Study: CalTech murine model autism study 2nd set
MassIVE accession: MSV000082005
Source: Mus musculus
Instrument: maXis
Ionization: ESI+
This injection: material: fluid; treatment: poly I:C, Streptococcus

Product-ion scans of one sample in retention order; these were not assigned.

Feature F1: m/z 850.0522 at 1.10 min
peak_list = {808.0035: 1000, 850.0558: 810, 675.9797: 340, 808.9883: 182, 807.6276: 162, 807.8956: 142, 320.9283: 130, 507.3026: 130, 543.9523: 130, 319.9402: 123, 766.7245: 123, 248.9167: 119, 297.9344: 115, 451.9565: 115}

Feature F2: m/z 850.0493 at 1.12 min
peak_list = {808.0048: 1000, 850.0421: 296, 808.9941: 177, 675.9856: 101, 245.9326: 73, 809.9952: 60, 693.9842: 46, 692.2891: 44, 488.2417: 42, 246.9221: 41, 358.8029: 41, 808.2420: 41, 570.8068: 39, 592.0368: 37}

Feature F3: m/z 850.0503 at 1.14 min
peak_list = {807.9996: 1000, 850.0506: 384, 809.0099: 130, 317.9419: 81, 245.9345: 72, 677.0286: 68, 543.9651: 64, 800.4236: 62, 212.9169: 61, 194.0059: 59, 673.6274: 59, 695.9953: 59, 202.9112: 55, 430.7928: 51}

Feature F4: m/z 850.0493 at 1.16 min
peak_list = {808.0007: 1000, 850.0396: 367, 809.0002: 143, 655.9802: 117, 677.0035: 77, 675.9829: 73, 543.9666: 70, 526.8431: 66, 294.8034: 62, 754.7686: 56, 167.9367: 55, 544.9724: 55, 802.9646: 51, 226.9194: 49}

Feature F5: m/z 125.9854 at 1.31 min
peak_list = {84.9594: 1000, 102.9693: 206, 120.9675: 101, 83.0207: 69, 115.0067: 56, 113.0261: 52, 124.0348: 50, 99.0060: 32}

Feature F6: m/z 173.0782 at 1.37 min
peak_list = {173.0780: 1000, 84.9594: 274, 143.9959: 233, 155.9609: 122, 146.0308: 119, 148.9786: 104, 149.0455: 104, 143.0408: 93, 138.9879: 74, 125.9860: 70, 151.9424: 44}

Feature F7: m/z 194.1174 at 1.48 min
peak_list = {194.1193: 1000, 135.0440: 323, 118.9461: 129, 128.9846: 97, 120.0454: 81, 163.0651: 77, 164.9872: 77, 174.9907: 72, 176.9781: 70, 118.9912: 65, 145.0381: 65, 136.0486: 63, 152.9540: 61, 133.0880: 59}

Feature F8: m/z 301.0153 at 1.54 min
peak_list = {221.0597: 1000, 186.0905: 470, 223.0525: 142, 301.0130: 132, 204.0259: 130, 185.0820: 122, 136.0612: 117, 108.0804: 107, 254.0879: 100, 219.0118: 97, 228.1393: 78, 278.0067: 75, 169.0662: 73, 172.9853: 73}

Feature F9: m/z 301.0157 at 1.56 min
peak_list = {221.0601: 1000, 223.0575: 300, 186.0892: 251, 301.0170: 248, 185.0800: 244, 204.0317: 126, 222.0587: 112, 186.0660: 75, 214.7922: 75, 288.9726: 66, 170.0679: 64, 263.8683: 62, 207.0258: 58, 286.9664: 58}

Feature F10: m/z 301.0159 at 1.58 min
peak_list = {221.0588: 1000, 186.0921: 555, 223.0476: 307, 185.0819: 271, 222.0631: 208, 301.0175: 169, 299.0760: 101, 220.2004: 99, 205.0938: 90, 108.0714: 76, 135.0334: 76, 224.0610: 76, 128.0565: 70, 172.8653: 70}

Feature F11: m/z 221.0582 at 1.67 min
peak_list = {186.0887: 1000, 185.0861: 970, 177.9750: 500, 149.9839: 485, 174.9893: 424, 186.0644: 424, 115.0554: 409, 146.0571: 394, 186.1135: 364, 95.9698: 334, 206.0325: 334, 199.0751: 303, 151.0101: 288, 168.0496: 167}

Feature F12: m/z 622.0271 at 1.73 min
peak_list = {622.0322: 1000, 139.0641: 105, 393.9680: 71, 541.0153: 54, 349.9626: 48, 158.0599: 47, 283.9534: 46, 540.0138: 44, 558.0468: 44, 450.0001: 43, 248.9759: 42, 301.7359: 42, 542.9213: 42, 181.0978: 40}

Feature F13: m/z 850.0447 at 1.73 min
peak_list = {807.9990: 1000, 850.0425: 204, 204.0893: 159, 809.0097: 143, 563.9737: 130, 675.9712: 85, 846.2664: 78, 376.1684: 76, 232.9294: 60, 625.9777: 60, 519.1879: 58, 847.3947: 56, 342.6663: 54, 752.2745: 54}

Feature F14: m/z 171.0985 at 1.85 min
peak_list = {171.0992: 1000, 150.0126: 149, 165.0029: 126, 167.9479: 106, 148.9702: 103, 149.9297: 97, 132.0033: 80, 113.9405: 69, 148.0117: 69, 129.9367: 66, 125.9844: 63, 89.0684: 60, 128.9865: 57, 119.0409: 51}

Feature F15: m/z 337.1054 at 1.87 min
peak_list = {337.1024: 1000, 319.2878: 187, 205.0740: 157, 277.9818: 146, 266.9906: 131, 306.0084: 131, 248.0134: 123, 206.0967: 108, 285.9767: 108, 164.8680: 101, 271.0653: 93, 168.9204: 90, 275.0525: 90, 318.3156: 90}

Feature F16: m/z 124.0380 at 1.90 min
peak_list = {124.0380: 1000, 84.9543: 128, 113.9662: 72, 113.0579: 66, 84.0786: 60, 85.9463: 60}

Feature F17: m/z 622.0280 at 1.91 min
peak_list = {622.0255: 1000, 540.0046: 153, 393.9835: 79, 391.9791: 57, 269.9319: 53, 287.9453: 51, 355.0807: 51, 164.9572: 49, 618.0859: 49, 184.8427: 48, 130.0540: 46, 453.1690: 46, 554.8005: 46, 124.9759: 45}

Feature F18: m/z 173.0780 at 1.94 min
peak_list = {173.0786: 1000, 150.0159: 660, 156.0984: 209, 88.0153: 172, 152.0508: 139, 151.0271: 135, 155.0668: 135, 141.0201: 111, 169.9520: 107, 100.9909: 102, 131.9972: 102, 118.0875: 98, 149.9310: 90, 133.9517: 86}

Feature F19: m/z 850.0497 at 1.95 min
peak_list = {808.0004: 1000, 850.0463: 540, 808.9998: 183, 675.9785: 164, 248.9141: 111, 451.9539: 101, 807.9316: 96, 543.9702: 90, 563.9626: 90, 676.9823: 84, 846.7130: 84, 785.2087: 72, 208.9494: 66, 409.1745: 64}

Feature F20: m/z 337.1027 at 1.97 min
peak_list = {337.1061: 1000, 335.1964: 171, 264.0256: 153, 282.2200: 153, 121.0270: 149, 133.0623: 140, 202.0789: 140, 228.9839: 131, 311.9083: 131, 318.3221: 126, 162.0537: 108, 162.1112: 108, 145.0221: 104, 330.8677: 95}

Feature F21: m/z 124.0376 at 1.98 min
peak_list = {124.0394: 1000, 84.9553: 111, 114.9590: 58, 81.9380: 48, 108.9453: 39}

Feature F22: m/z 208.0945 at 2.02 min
peak_list = {208.0969: 1000, 162.1230: 121, 169.0124: 100, 125.9897: 97, 168.0433: 93, 154.9935: 90, 192.9435: 90, 112.9755: 79, 149.0541: 76, 183.0177: 76, 131.0039: 69, 173.0454: 62, 186.9857: 55, 186.9616: 48}

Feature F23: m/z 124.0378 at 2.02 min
peak_list = {124.0387: 1000, 122.0240: 104, 104.0331: 46, 113.9638: 42}

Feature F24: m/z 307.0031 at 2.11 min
peak_list = {306.9988: 1000, 158.9767: 102, 221.1190: 79, 132.0163: 77, 305.1595: 74, 290.2798: 59, 133.0287: 56, 105.0700: 54, 213.9983: 51, 227.0202: 51, 263.2054: 51, 286.2153: 51, 156.0742: 49, 208.0574: 49}

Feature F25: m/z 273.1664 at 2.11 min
peak_list = {273.1657: 1000, 264.0607: 248, 228.0135: 170, 158.0148: 147, 206.0814: 133, 253.0150: 128, 210.0065: 124, 232.0238: 119, 189.9620: 115, 237.0709: 115, 191.9721: 110, 260.1645: 101, 267.0087: 96, 137.0554: 92}

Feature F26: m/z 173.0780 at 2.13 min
peak_list = {173.0809: 1000, 150.0132: 936, 149.9368: 311, 167.9537: 205, 132.0041: 189, 122.0225: 159, 146.9967: 144, 151.9358: 102, 170.0267: 102, 82.0719: 99, 164.9953: 99, 100.9898: 95, 84.9593: 87, 153.9545: 87}

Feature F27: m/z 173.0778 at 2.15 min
peak_list = {173.0806: 1000, 150.0128: 523, 131.9295: 300, 133.0503: 126, 158.9696: 126, 104.0085: 94, 155.9703: 87, 132.0049: 79, 114.0523: 72, 143.9972: 65, 149.9387: 51, 84.9574: 40}

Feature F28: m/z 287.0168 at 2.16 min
peak_list = {285.1296: 1000, 285.0182: 119, 156.0128: 107, 108.0442: 66, 92.0474: 63, 157.0102: 59, 158.0089: 49, 285.0904: 44, 93.0544: 33, 221.9854: 31, 83.0867: 30, 203.0192: 29, 222.9021: 27, 155.9426: 26}

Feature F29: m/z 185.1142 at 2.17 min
peak_list = {185.1141: 1000, 163.1152: 200, 181.1256: 193, 157.9866: 80, 143.0961: 69, 162.0073: 65, 146.1067: 64, 145.1035: 53, 160.0753: 53, 162.9719: 51, 181.9481: 51, 146.9635: 46, 125.9836: 44, 167.0222: 44}

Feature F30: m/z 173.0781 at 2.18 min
peak_list = {173.0804: 1000, 150.0139: 506, 149.9409: 387, 168.9816: 200, 132.0066: 170, 162.0109: 170, 161.0734: 162, 159.9891: 128, 161.0501: 128, 118.9105: 119, 156.1388: 119, 168.0206: 119, 133.9263: 115, 108.9086: 106}

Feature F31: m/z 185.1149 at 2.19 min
peak_list = {185.1156: 1000, 163.1155: 311, 160.9714: 148, 113.9621: 123, 145.1091: 121, 138.0987: 69, 142.9935: 63, 161.9690: 63, 166.1300: 63, 170.0133: 63, 174.9032: 58, 180.0139: 54, 96.9559: 49, 111.1161: 49}

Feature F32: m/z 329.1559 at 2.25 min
peak_list = {329.1555: 1000, 234.7554: 265, 95.0915: 148, 118.0643: 140, 225.1224: 97, 149.0645: 89, 210.9228: 89, 298.0029: 89, 183.1035: 86, 201.0579: 86, 158.9172: 82, 256.9695: 74, 271.9283: 66, 264.1476: 62}

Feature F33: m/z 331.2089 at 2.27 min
peak_list = {331.2108: 1000, 297.0080: 53, 265.0891: 49, 291.0698: 48, 291.0430: 43, 145.1005: 39, 181.0934: 37, 328.1387: 37, 167.0042: 36, 303.0435: 36, 329.1157: 34, 287.9952: 33, 327.1251: 32, 257.0722: 30}

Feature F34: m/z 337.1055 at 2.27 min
peak_list = {296.3406: 1000, 158.9230: 872, 335.2215: 692, 140.0644: 667, 254.8790: 667, 315.9858: 667, 225.1156: 641, 272.9435: 641, 262.1377: 615, 327.1023: 564, 193.0389: 487, 243.7685: 487, 244.2116: 487, 260.9006: 462}

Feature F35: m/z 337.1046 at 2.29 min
peak_list = {337.1047: 1000, 283.0406: 232, 321.1801: 179, 131.0078: 147, 248.9503: 143, 143.0042: 116, 95.0833: 107, 287.0034: 107, 302.9449: 107, 335.0900: 107, 262.0081: 103, 327.8494: 94, 147.9759: 89, 188.0228: 89}

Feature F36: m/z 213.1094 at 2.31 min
peak_list = {213.1093: 1000, 195.1387: 233, 84.9599: 178, 162.0044: 169, 131.9292: 153, 188.9219: 136, 153.0512: 127, 167.9420: 119, 167.1040: 110, 190.9621: 110, 197.0123: 106, 98.9689: 93, 195.1193: 93, 147.9439: 76}

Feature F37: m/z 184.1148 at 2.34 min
peak_list = {184.1136: 1000, 159.9686: 812, 161.0996: 641, 141.9608: 338, 163.1174: 272, 97.9701: 195, 179.1064: 143, 131.9712: 139, 161.9702: 134, 177.9768: 115, 145.1046: 101, 144.0763: 87, 139.0098: 82, 162.0912: 80}

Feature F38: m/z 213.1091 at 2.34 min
peak_list = {213.1122: 1000, 169.1991: 143, 199.9892: 129, 207.0103: 129, 143.9955: 88, 176.9999: 88, 117.9498: 85, 163.0531: 85, 85.9598: 82, 90.9010: 75, 161.0085: 75, 207.0543: 75, 162.0023: 71, 125.9834: 68}

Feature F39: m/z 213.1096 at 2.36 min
peak_list = {170.9626: 1000, 125.9881: 822, 140.0067: 589, 129.0497: 536, 179.0777: 536, 167.0154: 518, 166.1191: 500, 191.2235: 446, 137.0025: 411, 108.0409: 393, 129.9932: 393, 88.9515: 375, 137.0904: 357, 84.9619: 322}

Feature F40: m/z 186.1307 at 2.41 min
peak_list = {163.1139: 1000, 186.1331: 266, 127.0931: 228, 179.9793: 177, 75.0260: 163, 178.9908: 131, 181.1203: 131, 181.9357: 118, 139.9862: 111, 119.0017: 104, 93.0331: 90, 121.1019: 90, 165.1249: 90, 114.9567: 83}

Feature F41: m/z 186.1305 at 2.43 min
peak_list = {163.1135: 1000, 186.1325: 581, 181.1254: 300, 145.1026: 165, 181.9478: 129, 165.0593: 126, 181.0684: 119, 155.0500: 106, 149.0077: 100, 159.9668: 97, 164.1216: 97, 172.9912: 90, 137.9637: 87, 183.1239: 87}

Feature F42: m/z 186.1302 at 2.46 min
peak_list = {186.1320: 1000, 163.1136: 900, 181.1236: 660, 164.0545: 392, 161.9717: 236, 163.0061: 216, 162.0025: 208, 160.0166: 148, 181.9504: 144, 145.1081: 136, 176.0377: 132, 75.0261: 128, 125.9854: 124, 163.0526: 120}

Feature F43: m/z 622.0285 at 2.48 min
peak_list = {622.0302: 1000, 477.9796: 132, 540.0128: 77, 476.0018: 74, 279.9447: 71, 614.8860: 66, 590.1155: 63, 225.9461: 61, 280.8815: 61, 562.0356: 55, 558.4468: 53, 211.9614: 52, 228.9102: 52, 245.9333: 52}

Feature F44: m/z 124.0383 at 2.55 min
peak_list = {124.0390: 1000, 80.0480: 99, 102.9706: 59, 84.9569: 51, 90.9514: 37}

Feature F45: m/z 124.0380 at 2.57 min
peak_list = {124.0389: 1000, 102.9683: 67, 84.9528: 52}

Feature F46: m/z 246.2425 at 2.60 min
peak_list = {246.2424: 1000, 158.9964: 156, 102.0955: 109, 133.0673: 92, 143.0579: 92, 161.1319: 81, 228.2267: 67, 146.9907: 61, 160.0474: 61, 207.0697: 59, 84.9509: 47, 173.9770: 42, 106.9528: 36}

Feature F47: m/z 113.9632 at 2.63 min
peak_list = {113.9628: 1000, 90.9465: 96, 97.9327: 87, 92.9481: 79}

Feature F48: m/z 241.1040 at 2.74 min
peak_list = {241.1041: 1000, 185.0050: 146, 203.0553: 97, 194.1598: 90, 123.1142: 87, 146.9036: 73, 234.9471: 73, 223.1953: 66}

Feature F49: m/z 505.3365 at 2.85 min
peak_list = {505.3359: 1000, 435.1300: 73, 337.0269: 43, 235.9702: 42, 226.8868: 34, 377.0105: 34, 443.0988: 34, 435.8382: 31, 140.0655: 29, 250.9073: 27, 271.9320: 27, 412.9344: 27, 461.9329: 27, 493.5564: 27}

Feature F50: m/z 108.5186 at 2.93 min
peak_list = {96.0074: 1000, 87.0019: 376, 90.9003: 188}

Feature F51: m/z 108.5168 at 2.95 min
peak_list = {98.5128: 1000, 87.0040: 258, 87.0550: 201, 96.0071: 183}

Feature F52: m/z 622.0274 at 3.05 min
peak_list = {622.0273: 1000, 245.9399: 84, 395.9767: 69, 619.4922: 60, 500.1909: 58, 324.9129: 57, 254.9265: 52, 540.0011: 52, 545.1240: 52, 208.9592: 50, 337.1066: 49, 340.0944: 49, 412.1071: 49, 477.9773: 47}

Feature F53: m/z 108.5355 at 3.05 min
peak_list = {87.0038: 1000, 86.0041: 778, 95.0073: 432, 96.0082: 432, 90.9043: 407}

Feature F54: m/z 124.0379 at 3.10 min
peak_list = {124.0388: 1000, 112.5236: 70}

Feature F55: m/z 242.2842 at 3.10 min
peak_list = {242.2863: 1000, 99.0420: 132, 165.0867: 91, 192.9993: 87, 85.1039: 70, 143.9683: 70, 169.0131: 70, 219.0483: 70, 163.9777: 63, 97.1010: 56}

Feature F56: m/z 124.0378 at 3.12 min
peak_list = {124.0396: 1000, 113.9607: 112, 80.0527: 65, 122.1542: 60}

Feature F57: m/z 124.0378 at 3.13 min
peak_list = {124.0396: 1000, 84.9587: 120, 112.1330: 85, 96.0489: 53}

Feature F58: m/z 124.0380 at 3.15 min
peak_list = {124.0397: 1000, 90.9460: 53, 113.9619: 32, 106.0297: 23}

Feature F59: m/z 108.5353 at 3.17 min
peak_list = {87.0048: 1000, 86.0068: 869, 77.0020: 475, 96.0077: 443, 105.0283: 361, 97.9512: 262, 87.9872: 213}

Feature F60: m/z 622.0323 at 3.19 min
peak_list = {622.0278: 1000, 246.9177: 87, 254.9329: 74, 227.9305: 59, 564.0518: 53, 329.9572: 52, 561.8049: 52, 213.0024: 49, 287.9463: 49, 540.0089: 49, 404.8145: 47, 558.0102: 47, 309.9779: 46, 533.5029: 46}

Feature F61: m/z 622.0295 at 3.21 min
peak_list = {622.0298: 1000, 287.9440: 74, 349.9693: 63, 414.9795: 49, 456.0217: 45, 543.9268: 45, 348.9105: 41, 512.9234: 41, 276.9027: 39, 445.2410: 39, 554.9172: 39, 555.0135: 39, 287.1479: 38, 293.0016: 38}

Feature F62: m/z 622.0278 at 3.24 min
peak_list = {622.0280: 1000, 247.9336: 48, 428.8895: 48, 542.9185: 47, 377.7487: 42, 455.9301: 42, 543.7226: 41, 559.0122: 41, 352.9608: 39, 539.9913: 39, 141.0070: 36, 290.9317: 36, 427.9967: 36, 585.4572: 36}

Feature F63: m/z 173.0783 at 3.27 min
peak_list = {173.0788: 1000, 150.0127: 895, 149.9391: 271, 131.9301: 267, 167.9510: 174, 151.0089: 150, 153.9583: 125, 148.9732: 105, 168.9953: 97, 143.9963: 93, 145.1051: 85, 110.9127: 77, 133.8622: 77, 133.0212: 73}

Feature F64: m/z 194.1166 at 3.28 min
peak_list = {194.1188: 1000, 120.9911: 110, 110.9737: 67, 168.9456: 55, 170.9406: 51}

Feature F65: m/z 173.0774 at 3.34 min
peak_list = {173.0784: 1000, 150.0146: 456, 132.0046: 276, 149.9394: 210, 131.9657: 158, 84.9576: 121, 127.0503: 121, 165.0010: 96, 114.9706: 92, 151.9415: 85, 108.9116: 81, 132.9598: 77, 148.9697: 77, 131.9321: 59}

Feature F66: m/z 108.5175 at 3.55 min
peak_list = {98.5108: 1000, 96.0117: 276, 87.0034: 228, 91.8564: 146, 97.5167: 126, 92.3376: 49}

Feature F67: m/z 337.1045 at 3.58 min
peak_list = {337.1044: 1000, 229.9987: 123, 207.0810: 62, 303.1246: 57, 323.9567: 54, 233.0091: 47, 264.8268: 47, 335.2145: 47, 137.0574: 46, 177.0096: 44, 242.0791: 44, 259.0215: 44, 286.9919: 40, 313.2127: 37}

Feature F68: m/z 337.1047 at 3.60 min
peak_list = {337.1086: 1000, 280.9893: 107, 252.1344: 97, 295.0479: 90, 322.9118: 84, 205.1977: 80, 129.0718: 67, 305.0532: 64, 313.2113: 64, 334.2818: 64, 295.9213: 60, 279.0954: 57, 206.9494: 53, 227.9053: 47}

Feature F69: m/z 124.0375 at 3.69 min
peak_list = {124.0398: 1000, 113.9652: 125}

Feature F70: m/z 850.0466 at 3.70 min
peak_list = {807.9979: 1000, 850.0369: 361, 808.9946: 262, 675.9722: 146, 501.7546: 116, 563.9637: 116, 503.9717: 104, 155.9881: 97, 631.5228: 85, 686.9583: 83, 319.9350: 78, 446.8813: 76, 677.9950: 73, 810.0159: 73}

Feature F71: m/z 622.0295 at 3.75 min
peak_list = {622.0320: 1000, 540.0029: 122, 558.8916: 86, 476.0018: 81, 148.9757: 70, 248.0013: 66, 439.0618: 64, 540.2550: 64, 309.8735: 60, 477.9959: 60, 248.9795: 58, 404.4499: 58, 195.9077: 55, 373.2116: 55}

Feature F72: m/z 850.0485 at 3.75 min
peak_list = {808.0001: 1000, 850.0485: 301, 808.9976: 258, 245.9356: 100, 786.9918: 98, 693.9858: 86, 676.9785: 75, 170.0780: 66, 387.3786: 66, 369.9440: 64, 418.9657: 64, 459.7497: 64, 844.3532: 62, 451.9211: 60}

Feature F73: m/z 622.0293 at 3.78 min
peak_list = {622.0229: 1000, 477.9851: 188, 540.0017: 176, 267.9409: 151, 361.1524: 121, 563.3092: 109, 288.9391: 100, 474.3910: 97, 269.9384: 94, 289.9917: 94, 564.5307: 91, 450.7970: 82, 188.1507: 79, 560.3482: 79}

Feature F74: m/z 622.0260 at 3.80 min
peak_list = {622.0292: 1000, 245.9379: 216, 393.9688: 99, 558.0194: 87, 540.0007: 85, 499.0670: 78, 290.9186: 72, 373.9556: 70, 538.9426: 68, 493.1009: 66, 601.8430: 66, 145.0525: 59, 451.9355: 59, 168.1149: 57}

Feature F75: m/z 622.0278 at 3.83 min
peak_list = {622.0259: 1000, 309.9500: 113, 198.0399: 98, 245.9326: 96, 104.1084: 89, 508.8398: 74, 477.9841: 70, 558.0352: 69, 268.9971: 65, 331.0013: 61, 136.9334: 59, 278.0468: 59, 393.9755: 59, 535.0248: 59}

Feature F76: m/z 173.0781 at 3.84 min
peak_list = {173.0773: 1000, 131.9987: 385, 150.0139: 257, 149.9409: 253, 131.9318: 198, 157.9994: 156, 152.0188: 109, 133.9091: 89, 155.9805: 82, 92.9710: 66}

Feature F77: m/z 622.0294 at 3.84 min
peak_list = {622.0253: 1000, 104.1067: 219, 477.9847: 133, 349.9667: 60, 413.9714: 59, 602.7787: 59, 353.9639: 55, 464.5264: 52, 292.1493: 50, 527.0393: 50, 391.9406: 48, 471.2862: 48, 520.9943: 48, 540.5217: 48}

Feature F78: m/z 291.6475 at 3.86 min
peak_list = {184.0741: 1000, 172.9518: 575, 104.1044: 540, 211.9657: 448, 240.1209: 425, 93.0714: 379, 142.0757: 368, 202.9689: 368, 230.9221: 368, 250.9744: 368, 277.0821: 368, 210.9690: 345, 252.9603: 333, 136.9354: 322}

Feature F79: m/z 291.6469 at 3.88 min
peak_list = {216.9786: 1000, 149.0096: 963, 184.0726: 944, 86.0963: 849, 186.0150: 641, 228.8159: 604, 254.9942: 604, 258.0130: 585, 210.9673: 529, 232.9952: 529, 267.9672: 529, 104.0977: 510, 140.0695: 510, 130.9321: 490}

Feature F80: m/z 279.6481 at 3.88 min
peak_list = {184.0739: 1000, 125.0007: 778, 256.0060: 629, 154.0611: 611, 240.0322: 593, 169.0066: 556, 104.1032: 537, 203.0364: 481, 248.9963: 463, 250.1122: 463, 231.0241: 444, 169.9534: 426, 252.2728: 426, 257.1122: 407}

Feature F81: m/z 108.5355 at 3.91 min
peak_list = {96.0070: 1000, 87.0035: 556, 98.0092: 428}

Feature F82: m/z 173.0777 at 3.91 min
peak_list = {173.0766: 1000, 150.0146: 421, 131.9299: 165, 149.9398: 165, 146.9944: 153, 169.0366: 132, 155.0984: 128, 167.9824: 128, 154.9640: 87, 133.9197: 78, 150.9469: 70}

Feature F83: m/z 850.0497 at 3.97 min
peak_list = {808.0019: 1000, 850.0501: 293, 808.9904: 146, 807.8456: 88, 846.2726: 75, 663.5140: 73, 744.9435: 68, 714.3346: 64, 257.9528: 62, 497.5208: 62, 543.9780: 62, 339.9609: 60, 193.1052: 58, 783.9988: 58}

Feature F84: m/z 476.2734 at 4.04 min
peak_list = {476.2795: 1000, 433.2321: 625, 313.2765: 180, 448.0117: 142, 434.2487: 136, 404.4340: 120, 308.9993: 104, 373.6573: 101, 415.2243: 101, 431.0228: 91, 337.1935: 88, 405.1583: 88, 435.0664: 88, 368.9861: 85}

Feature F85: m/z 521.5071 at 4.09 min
peak_list = {518.3253: 1000, 459.2484: 611, 460.2551: 465, 104.1055: 315, 519.3141: 279, 313.2700: 130, 476.9132: 117, 507.4815: 110, 461.8959: 108, 184.0731: 103, 465.6894: 90, 517.0104: 90, 339.2885: 88, 329.9266: 81}

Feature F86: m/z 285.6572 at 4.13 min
peak_list = {184.0742: 1000, 277.1585: 753, 240.1272: 607, 104.1038: 596, 192.9634: 416, 89.0589: 326, 277.3486: 315, 135.0034: 303, 136.9082: 303, 249.1112: 303, 243.2339: 292, 216.9753: 281, 118.9196: 270, 213.0492: 270}

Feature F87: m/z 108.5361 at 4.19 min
peak_list = {98.5116: 1000, 97.5171: 246, 88.0039: 131, 87.0024: 103, 104.0371: 103}

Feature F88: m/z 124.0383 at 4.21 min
peak_list = {124.0383: 1000, 84.9584: 58, 99.9483: 56, 110.0093: 45}

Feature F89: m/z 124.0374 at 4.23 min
peak_list = {124.0387: 1000, 84.9599: 81, 96.0147: 77, 113.9693: 74, 99.9468: 65, 100.0336: 65, 116.9711: 50}

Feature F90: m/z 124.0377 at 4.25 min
peak_list = {124.0392: 1000, 84.0503: 91, 122.0213: 85, 115.9640: 82, 117.9838: 63, 84.9585: 60, 102.9708: 57, 114.0209: 54}

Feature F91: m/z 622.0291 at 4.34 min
peak_list = {622.0248: 1000, 619.3610: 241, 478.9867: 140, 280.9672: 109, 540.9938: 99, 558.0070: 96, 619.2707: 89, 393.9639: 86, 227.9541: 84, 258.9542: 84, 437.0148: 84, 539.9991: 84, 366.9546: 79, 391.9767: 79}
